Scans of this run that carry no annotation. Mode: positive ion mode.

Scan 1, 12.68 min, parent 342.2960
Product m/z	99.1022	105.0857	111.0858	114.0708	116.0830	135.1243	139.0543	142.0675	152.0616	156.1093	158.1631	172.1879	175.1636	187.1097	189.1262	270.3009	278.2722	283.2166	296.1729	296.2306	298.1951	312.3601	324.2883	325.2947	327.2227	339.3506	340.2909	340.3954
abundance	9	9	7	7	37	6	10	6	5	6	6	5	5	8	9	6	5	6	5	5	7	7	12	11	7	6	5	100

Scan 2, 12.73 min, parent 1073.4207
Product m/z	167.0718	223.0849	239.1186	281.0805	285.0393	297.1103	299.0905	300.0888	341.0528	355.1058	356.1044	357.1041	359.0636	360.0645	361.0656	371.1375	372.1370	373.1268	374.1324	415.0809	429.1292	430.1296	431.1320	432.1248	445.1637	446.1644	447.1624	503.1587
abundance	8	10	8	5	7	7	42	8	6	100	32	21	32	15	8	67	23	22	5	5	39	14	7	5	25	13	7	6

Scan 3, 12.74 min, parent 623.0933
Product m/z	247.9602	266.9521	269.9639	287.9787	289.9729	298.3345	299.3423	311.9735	324.3636	331.9857	333.9888	351.9939	353.9846	394.0120	412.0407	414.0095	416.0107	456.0374	476.0343	478.0398	479.0353	540.0595	541.0692	558.0766	602.0787	621.4646	621.5104	623.0926
abundance	5	5	8	5	6	6	9	7	12	9	5	11	6	23	5	5	15	13	18	27	5	79	12	23	5	9	6	100

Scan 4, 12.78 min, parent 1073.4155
Product m/z	167.0705	223.0851	225.0659	239.1173	285.0377	297.1100	299.0912	300.0907	301.0889	341.0535	355.1042	356.1061	357.1020	358.1049	359.0630	360.0665	361.0618	371.1376	372.1382	373.1233	374.1224	415.0763	429.1300	430.1303	431.1302	445.1634	446.1628	503.1550
abundance	9	14	6	8	10	9	31	9	5	7	100	31	21	4	36	14	6	47	20	14	5	7	34	15	10	18	9	5

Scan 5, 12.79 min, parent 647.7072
Product m/z	149.0478	172.1839	173.0978	175.9996	197.0622	225.1482	257.1105	261.2071	264.2196	293.0646	303.1449	310.1605	322.2853	324.3564	325.3602	326.3688	356.2432	365.2735	376.3545	377.3723	386.2727	491.1979	557.5867	587.5997	588.6157	590.4793	645.5303	645.6083
abundance	2	2	2	2	3	3	2	2	3	2	2	3	2	100	18	4	4	4	3	3	4	2	2	13	8	3	2	11

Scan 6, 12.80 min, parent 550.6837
Product m/z	97.0753	124.0933	131.0785	185.1924	190.0986	224.1235	277.1765	282.3067	296.3495	300.2232	302.2765	303.2742	346.3390	356.2935	357.2889	358.2943	386.2586	402.3034	403.2966	450.3356	451.3438	465.3049	494.0420	517.3842	547.5142	548.4323	548.4864	550.6801
abundance	3	3	3	3	3	3	3	4	3	10	11	4	3	10	7	4	4	16	4	4	5	3	4	8	3	4	4	100

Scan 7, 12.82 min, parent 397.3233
Product m/z	100.0848	101.0795	109.1040	123.0607	132.0902	149.1084	171.1137	172.1133	183.1072	185.1282	219.0703	236.1879	238.1347	269.1226	277.2541	279.1650	281.2437	291.2057	296.2766	336.2619	350.2387	351.3135	352.3163	353.3158	379.3096	380.3123	381.3228	397.3244
abundance	1	2	1	2	1	2	2	3	6	1	1	1	2	2	1	2	2	4	2	6	2	100	28	4	6	3	2	54

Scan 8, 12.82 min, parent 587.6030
Product m/z	113.1060	161.1483	219.1763	235.1791	250.1958	301.1661	304.2957	317.1363	325.3450	344.2448	346.3063	376.3622	378.3605	381.2561	460.3982	465.0174	469.3825	470.3909	509.3677	525.4957	529.4803	554.4303	569.3563	585.3493	585.4405	585.4760	585.5106	587.6059
abundance	2	2	2	2	2	3	2	3	2	2	3	2	2	2	2	2	2	2	2	2	2	2	3	3	3	4	4	100

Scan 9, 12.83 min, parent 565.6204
Product m/z	95.0914	112.0855	137.1124	144.0550	147.1057	168.0946	199.1006	251.1868	265.2766	281.3208	282.3074	283.3067	283.3330	299.3333	306.3130	309.3549	310.3405	311.3471	312.3487	327.3705	328.3757	357.2554	382.2698	467.3563	469.3813	471.2903	544.4288	562.4460
abundance	3	4	4	3	3	4	4	4	8	31	100	14	6	25	6	12	82	15	5	13	5	3	5	3	4	3	4	4

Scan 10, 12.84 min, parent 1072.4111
Product m/z	167.0711	223.0871	225.0654	239.1174	285.0377	297.1113	299.0910	300.0898	301.0889	341.0521	355.1048	356.1038	357.1014	359.0624	360.0647	361.0623	371.1378	372.1391	373.1232	374.1214	415.0782	429.1300	430.1312	431.1301	445.1639	446.1646	447.1577	503.1587
abundance	5	11	5	8	10	12	39	6	5	5	100	29	17	34	11	7	58	21	16	5	7	39	14	9	24	9	10	9

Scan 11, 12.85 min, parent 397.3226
Product m/z	100.0847	103.0469	144.0956	159.1108	166.1003	170.0987	172.1905	176.1126	183.1167	189.0663	191.1426	194.1017	224.1525	226.1623	236.1534	236.2682	279.2034	291.2000	336.2613	351.3124	352.3164	353.3155	379.3146	380.3195	381.3451	383.3203	395.3017	397.3252
abundance	2	2	3	3	2	2	2	2	2	2	3	2	2	3	4	2	2	6	7	100	28	6	12	6	2	2	2	42

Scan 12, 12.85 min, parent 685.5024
Product m/z	110.0782	131.0196	140.0803	177.1303	217.2289	233.1959	268.9998	269.1669	271.2657	277.1502	295.1418	315.1374	342.2310	346.1703	383.2520	390.2296	412.2629	426.2557	477.3665	496.3253	497.3275	552.4019	559.5664	617.5428	683.4438	683.5168	683.7003	685.4990
abundance	2	2	2	3	2	2	2	2	2	2	2	2	2	2	2	2	2	2	2	2	3	2	3	2	2	3	2	100

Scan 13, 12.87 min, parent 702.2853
Product m/z	167.0747	223.0860	224.0844	225.0651	281.0777	282.0784	285.0370	286.0386	297.1164	299.0908	300.0870	301.0864	341.0532	355.1041	356.1103	357.1015	359.0656	360.0677	361.0605	371.1384	372.1351	373.1141	374.1268	415.0811	429.1323	430.1318	445.1523	446.1735
abundance	11	56	10	20	10	6	25	7	11	51	20	6	8	100	36	16	44	23	15	31	16	11	7	6	26	8	12	7

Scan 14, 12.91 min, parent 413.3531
Product m/z	95.0975	119.0237	125.0690	135.0326	144.1493	149.1482	160.0446	160.0876	179.0870	188.0555	221.1470	223.2394	228.2900	255.2707	281.1398	292.2460	293.2430	303.1616	317.2846	326.2284	326.3159	337.2465	360.3064	369.1897	381.3251	395.2423	411.2548	413.3530
abundance	9	7	6	8	7	9	16	7	7	6	7	6	6	7	7	6	6	6	7	8	15	7	6	6	8	9	10	100

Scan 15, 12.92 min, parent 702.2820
Product m/z	167.0718	223.0858	224.0845	225.0651	267.0255	281.0805	285.0362	286.0358	297.1132	299.0909	300.0915	301.0919	303.0519	341.0518	355.1050	356.1063	357.1031	359.0635	360.0654	361.0606	371.1382	372.1366	373.1194	374.1202	429.1288	430.1292	431.1302	445.1628
abundance	13	35	8	22	8	9	27	8	9	56	16	9	11	10	100	33	19	48	17	9	23	11	9	7	15	9	5	6

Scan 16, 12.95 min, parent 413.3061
Product m/z	97.0847	109.1159	119.0966	126.1017	160.0537	166.0856	171.0261	172.0213	189.0318	189.1520	189.1825	190.0390	203.1240	210.1316	235.1614	242.1725	281.1653	301.1694	302.1730	319.1794	348.2489	354.2041	357.2959	369.2086	394.4371	398.3342	411.2199	413.3076
abundance	1	1	1	1	2	1	1	1	16	1	1	2	1	1	1	2	1	50	13	1	1	2	1	1	1	1	2	100

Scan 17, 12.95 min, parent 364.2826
Product m/z	119.0987	126.0525	138.0703	144.0900	148.0521	152.0851	156.0968	162.9481	166.0812	167.0843	168.0937	180.0834	183.0935	190.0205	197.1006	198.1111	198.1416	237.1324	264.1481	267.2161	277.2110	304.2117	318.2234	322.2471	336.2589	336.2998	362.2795	362.3333
abundance	21	59	25	20	24	40	39	26	25	22	100	44	42	23	21	22	20	21	23	38	20	21	24	22	23	93	25	29

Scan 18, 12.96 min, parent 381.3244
Product m/z	95.0974	107.0962	112.0859	118.0752	126.1032	129.0811	158.0724	166.1072	168.0977	178.1057	178.1435	184.0833	225.1805	233.2329	234.1327	236.1447	251.1135	279.1938	291.2012	292.3168	293.2182	307.1781	322.2440	336.2607	337.2607	338.2688	379.3587	381.3232
abundance	7	8	14	6	17	9	11	9	9	7	8	9	15	7	31	10	7	17	49	8	8	7	16	49	27	9	7	100

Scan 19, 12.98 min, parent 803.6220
Product m/z	189.0340	301.1694	302.1745	413.3059	414.3103	415.3128	431.3208
abundance	1	11	1	100	25	4	2

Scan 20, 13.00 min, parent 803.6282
Product m/z	171.0237	189.0338	301.1728	302.1764	413.3076	414.3120	415.3178	431.3178
abundance	1	2	13	2	100	20	4	2

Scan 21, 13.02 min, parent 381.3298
Product m/z	112.0851	126.1002	149.0704	167.1114	178.0951	179.1174	181.1272	206.1379	217.0545	234.1330	235.1428	236.1557	261.2867	263.1584	263.2001	275.1147	279.1921	280.1958	291.1982	304.2314	315.2233	318.2554	322.2397	323.1818	334.2526	335.2943	336.2613	337.2584
abundance	20	9	14	9	17	10	10	15	8	29	10	10	8	11	14	9	15	12	66	10	14	11	12	12	11	11	100	36

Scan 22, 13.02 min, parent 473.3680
Product m/z	158.1150	168.0938	172.0875	174.1463	189.0405	212.1215	219.0878	224.2569	235.0690	249.0940	250.0926	251.0297	251.1489	273.0670	301.1655	305.1551	305.2837	307.1458	333.2852	361.2291	362.2310	399.4224	413.3094	417.1064	417.2916	430.2207	471.4054	473.3700
abundance	5	6	10	5	9	5	5	5	5	26	8	5	5	4	7	53	4	5	15	100	27	5	25	5	16	5	28	6

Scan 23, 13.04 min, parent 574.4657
Product m/z	103.0905	108.0946	178.1797	182.2086	203.1221	211.1238	218.1777	232.1913	260.1902	261.1946	278.2068	279.2597	315.2226	321.2877	372.3964	374.4061	402.3362	456.4272	457.4538	474.4436	475.4046	513.4416	528.4485	556.4543	557.4567	558.4669	572.4495	574.4684
abundance	5	5	9	6	4	5	4	8	24	8	6	6	6	5	12	8	5	9	4	13	5	7	5	82	23	10	36	100

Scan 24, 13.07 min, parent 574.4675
Product m/z	147.0222	158.1121	163.1251	171.0780	178.1738	223.1157	232.1630	237.1353	260.1854	261.1968	285.0706	297.3081	372.4040	457.4368	459.3263	474.4303	502.3590	506.3520	508.3245	519.4816	529.5126	530.2734	556.4545	557.4532	558.4518	572.4490	572.5735	574.4663
abundance	6	6	6	7	7	7	8	7	18	15	8	8	9	8	6	8	10	7	7	6	6	6	51	22	9	26	7	100

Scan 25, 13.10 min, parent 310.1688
Product m/z	95.0886	111.0908	116.1159	135.1046	142.0835	149.1201	158.1681	171.1293	184.0788	234.1534	238.1717	242.2716	243.2726	251.1567	267.1902	268.3162	308.1469	310.1729
abundance	12	11	9	9	12	8	9	10	9	9	12	100	9	16	15	9	8	9

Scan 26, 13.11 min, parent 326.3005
Product m/z	107.0954	113.1068	116.0814	117.0807	118.1011	124.0884	133.0981	135.0965	181.0651	189.0964	203.1608	206.1860	210.1005	224.1408	224.1957	259.0650	267.1471	271.1653	280.2951	282.1960	283.1562	297.2014	299.1691	301.1768	309.0687	311.2424	324.1857
abundance	9	5	100	5	17	6	7	5	6	7	5	6	5	7	5	5	6	7	5	15	7	7	6	6	5	6	28

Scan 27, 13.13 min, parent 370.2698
Product m/z	95.0950	116.0799	131.0838	133.1133	135.1318	143.0896	160.0496	162.0622	186.1077	191.0836	209.1001	215.2020	219.2274	229.0226	235.1668	269.1568	278.2024	282.3105	285.2007	300.0838	304.2232	315.2132	317.3349	324.2571	326.2968	368.2846	368.3331	370.2688
abundance	1	5	1	1	2	4	2	1	1	1	1	1	1	1	1	1	1	1	1	2	1	1	2	3	2	1	3	100

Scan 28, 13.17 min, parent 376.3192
Product m/z	105.0480	119.0971	123.0908	140.0815	149.0741	169.0885	178.0974	191.0870	249.1069	261.2554	267.2264	277.2294	288.2535	290.2182	303.3042	316.1590	359.3386	360.3515	374.2761	374.3074	376.3193
abundance	6	7	7	13	9	5	5	7	5	5	8	5	5	5	5	5	10	8	8	9	100

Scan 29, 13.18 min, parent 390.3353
Product m/z	130.1705	146.0342	149.0381	149.1223	154.0965	155.1007	167.0185	209.2168	226.1600	234.1094	289.1545	297.1053	302.2696	323.2177	324.1859	328.1522	348.3065	371.2522	388.2925	390.3392
abundance	4	5	25	5	4	4	5	5	5	4	4	5	4	6	7	5	8	4	8	100

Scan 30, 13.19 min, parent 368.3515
Product m/z	95.0923	107.0976	114.0630	116.0846	121.1143	122.1208	131.0837	132.1152	133.1193	135.1278	136.1346	137.0759	137.1443	153.0903	164.1645	170.1245	182.1039	191.0698	208.1529	219.2264	237.2410	241.1785	265.0185	291.1859	299.1593	310.2386	321.2065	366.3159
abundance	12	20	5	10	31	5	6	100	5	33	5	5	7	8	5	6	5	5	6	6	8	5	5	5	5	6	9	5

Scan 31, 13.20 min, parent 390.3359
Product m/z	149.0391	150.0497	152.1086	154.0943	166.0720	167.1647	184.0803	194.1286	203.1010	205.1416	210.1375	218.1780	277.2454	280.1761	293.1410	293.2166	322.2951	348.2641	355.3090	370.2705	371.2082	387.3116	388.2401	388.3618	390.3312
abundance	26	4	3	15	3	3	4	4	3	7	4	4	5	4	5	4	3	6	5	5	3	9	6	5	100

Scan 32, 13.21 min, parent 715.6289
Product m/z	96.0929	201.1081	340.2512	346.1790	348.2879	349.1778	349.2908	350.2882	352.3208	364.2895	364.3284	365.1873	370.2709	371.2766	376.3235	386.2752	386.3142	390.3405	391.3415	392.3528	398.3080	399.3099	412.3148	413.3311	429.2706	525.9060
abundance	1	1	1	1	100	2	22	2	1	3	2	1	8	3	3	1	2	67	14	2	1	1	1	1	1	1

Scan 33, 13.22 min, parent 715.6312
Product m/z	116.0817	138.0658	175.0463	335.2408	348.2847	349.2883	350.2546	350.3017	356.1502	364.2822	364.3123	370.2727	371.2754	374.3095	386.3055	387.3058	390.3359	391.3361	392.3460	398.3024	399.3026	412.3148	413.3203	473.2851	712.6365	713.5543	713.6392	714.0442
abundance	2	2	2	1	100	22	1	2	1	2	1	14	3	2	2	2	68	16	5	3	2	4	2	1	1	1	2	1

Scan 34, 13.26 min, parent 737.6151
Product m/z	101.0812	109.1164	132.1122	167.0872	251.1468	295.1871	322.3469	323.3659	326.3050	368.3547	370.2684	371.2740	372.2849	374.2998	386.2985	388.2940	390.3400	396.2884	398.2960	411.2666	412.3213	413.3164	414.3317	554.0832	677.5275	681.3392	735.5204	735.5715
abundance	2	2	10	2	2	2	2	2	4	5	100	24	5	3	4	2	3	2	5	2	65	19	4	2	2	2	3	4

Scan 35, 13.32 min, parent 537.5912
Product m/z	97.1096	116.0816	132.0793	254.2751	279.1498	281.3246	282.3068	283.2794	283.3144	289.1237	299.3023	299.3369	300.3413	309.3554	327.3726	328.3755	355.0981	372.2867	375.3517	400.2755	412.3202	413.3262	491.2312	519.5964	534.4579	535.3505	535.4575	537.5887
abundance	2	2	2	5	3	19	100	3	17	2	3	30	6	3	2	3	2	3	2	3	25	5	2	2	2	2	6	9

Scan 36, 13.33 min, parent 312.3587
Product m/z	97.0740	102.0973	107.0997	112.0863	116.1180	121.1088	125.0730	125.1118	130.1751	135.1264	156.0984	158.1801	189.0224	194.0947	195.1130	238.2813	249.1812	254.1807	256.2896	257.2962	269.3279	293.1684	310.2276	310.2869	312.3581
abundance	6	5	7	5	8	7	4	6	5	5	4	4	6	5	4	4	4	4	96	9	4	4	6	6	100

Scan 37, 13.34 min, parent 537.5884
Product m/z	109.1132	222.1165	254.2761	269.1656	281.2263	281.3227	282.1237	282.3067	283.3080	299.0934	299.3360	300.3471	309.3522	310.3400	311.3498	345.2877	352.1944	370.2611	371.2698	404.3063	412.2742	412.3220	413.3212	415.3784	470.2207	481.2485	535.3976	537.5911
abundance	2	2	2	2	2	18	2	100	23	2	14	2	4	9	4	2	3	2	3	3	4	18	5	2	3	3	4	4

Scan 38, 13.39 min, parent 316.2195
Product m/z	191.0964	202.0476	234.2201	270.1548	271.1674	273.0351	274.0394	283.1456	288.2284	303.1986	316.2200
abundance	5	5	7	8	5	46	7	6	6	7	100

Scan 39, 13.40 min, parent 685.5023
Product m/z	317.0232	370.2630	685.5019
abundance	1	1	100

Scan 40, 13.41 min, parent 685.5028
Product m/z	317.0257	685.5021
abundance	1	100

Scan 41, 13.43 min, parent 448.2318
Product m/z	152.0491	153.1508	166.0646	179.0834	180.0826	207.1211	207.1719	236.1096	240.2506	264.0497	265.2046	273.2033	275.1310	279.1902	294.2511	304.2567	305.2598	321.2156	330.2380	348.2470	349.2563	387.2633	387.3008	394.2432	412.2488	413.2493	432.3068	445.3326
abundance	14	9	8	8	14	7	12	11	7	8	7	7	9	8	12	10	8	22	14	100	17	11	8	16	34	15	7	13

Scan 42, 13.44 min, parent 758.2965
Product m/z	149.0593	167.0718	221.1044	225.0653	226.0657	239.1181	240.1183	281.0775	285.0381	299.0909	300.0922	301.0900	341.0526	345.0115	355.1039	356.1055	359.0640	360.0642	361.0643	415.0774	416.0812	417.0756	429.1303	430.1312	431.1284	503.1579	504.1569	505.1544
abundance	10	35	7	21	5	39	9	20	8	100	26	11	13	10	32	8	50	16	8	28	10	6	21	11	7	19	11	8

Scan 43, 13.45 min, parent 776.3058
Product m/z	167.0724	223.0858	224.0864	225.0652	239.1202	267.0251	281.0788	285.0389	297.1146	299.0913	300.0915	301.0904	303.0563	341.0540	355.1062	356.1053	357.1044	358.1020	359.0650	360.0663	361.0620	371.1383	372.1395	373.1284	429.1313	430.1306	431.1314	445.1670
abundance	9	26	5	15	7	6	10	21	7	55	14	8	8	7	100	32	20	6	43	12	9	33	11	12	25	11	8	6

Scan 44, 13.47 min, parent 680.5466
Product m/z	307.1448	317.0188	338.2020	364.2180	383.1774	419.2846	439.2435	440.2529	441.2604	495.3145	496.3154	497.3203	551.3839	552.3840	553.3906	554.3885	607.4499	608.4548	609.4592	610.4742	663.5162	664.5255	665.5214	678.4543	678.5406	678.5932
abundance	1	1	1	2	5	1	27	5	1	91	28	7	100	29	5	1	76	25	7	2	33	15	4	1	1	1

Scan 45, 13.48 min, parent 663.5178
Product m/z	111.0536	148.9981	166.1026	186.1423	317.0338	327.1001	338.2030	350.2090	363.2025	383.1752	384.1880	439.2469	440.2494	441.2494	495.3146	496.3209	497.3257	498.3253	551.3838	552.3857	553.3897	605.5427	607.4487	608.4472	609.4598	661.4641	661.5320	663.5162
abundance	2	2	2	2	2	2	3	3	3	18	2	36	6	2	100	32	8	2	68	23	6	2	31	14	4	4	2	10

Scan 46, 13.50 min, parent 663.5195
Product m/z	124.9547	141.1030	233.2119	248.0507	307.1332	323.2096	338.2030	354.1794	366.4391	376.3141	383.1820	384.1784	439.2460	440.2486	441.2573	495.3144	496.3179	497.3213	551.3074	551.3819	552.3893	553.3893	607.4508	608.4544	609.4576	661.5016	661.5789	663.5225
abundance	1	1	1	1	2	1	2	1	1	1	8	2	34	7	2	100	33	8	1	63	18	8	37	10	2	2	2	15

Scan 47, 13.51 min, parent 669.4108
Product m/z	137.1430	177.1275	273.0326	311.1806	311.3331	317.0503	319.0446	327.1667	329.1982	330.1050	338.2027	339.2102	354.1961	355.2008	362.2275	363.3138	385.1790	420.3087	441.2500	480.2425	496.3123	498.3211	511.2995	554.3996	555.3103	610.4666	611.4632	667.5039
abundance	4	3	3	5	4	3	4	4	3	9	100	20	62	8	3	3	6	3	4	3	4	6	3	4	4	3	4	3

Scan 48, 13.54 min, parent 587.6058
Product m/z	123.0934	124.0987	165.1406	175.0925	177.0969	208.1093	230.9624	238.0994	246.1640	251.1631	257.2094	279.2636	294.2343	317.0321	321.1729	335.3018	377.1435	397.1798	440.3936	517.2425	524.2637	526.4167	527.5059	570.4683	585.4581	585.5023	585.5738	587.6060
abundance	5	2	2	3	3	3	3	3	3	3	2	2	7	3	3	2	3	3	3	3	3	2	3	4	8	6	3	100

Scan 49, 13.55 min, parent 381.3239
Product m/z	96.0943	121.0697	126.1044	153.0490	159.1523	165.0976	178.1042	180.1181	194.1021	211.1705	223.1205	225.1782	234.1385	235.1361	236.1509	263.1642	279.1986	291.1998	292.2020	296.2359	322.2480	336.2625	337.2609	338.2030	338.2537	339.2099	352.2927	381.3230
abundance	8	10	35	8	9	8	33	17	11	8	9	27	27	11	15	20	17	61	8	8	15	34	20	36	9	16	9	100

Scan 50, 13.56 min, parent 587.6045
Product m/z	109.0749	112.0866	152.0856	168.1729	193.1393	220.0951	230.1783	253.1397	283.1876	294.2357	297.0981	297.2409	303.2260	333.2324	338.2057	347.2012	384.2865	412.3212	434.2429	456.3195	471.4705	472.4698	512.3719	570.4733	584.3351	584.5662	585.4841	587.6027
abundance	3	3	2	2	2	3	2	2	3	10	3	3	2	2	2	2	2	4	2	2	3	3	2	3	2	2	6	100

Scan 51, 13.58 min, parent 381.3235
Product m/z	109.1135	112.0859	123.0591	123.1311	126.0983	136.1125	163.0174	178.1066	179.1335	180.1186	206.1380	219.1208	221.1327	234.1361	235.1383	235.1645	263.1654	265.1777	271.1662	279.1980	291.1998	292.1966	293.2105	299.1503	336.2627	337.2630	338.2070	381.3249
abundance	6	10	15	7	7	6	6	13	8	11	11	6	10	31	6	9	17	8	8	11	82	6	9	6	91	12	16	100

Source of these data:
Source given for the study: Colostethus panamansis
Instrument: maXis
Setting: dorsal skin
Extract: ethyl acetate
Medium: R2A broth
Dataset: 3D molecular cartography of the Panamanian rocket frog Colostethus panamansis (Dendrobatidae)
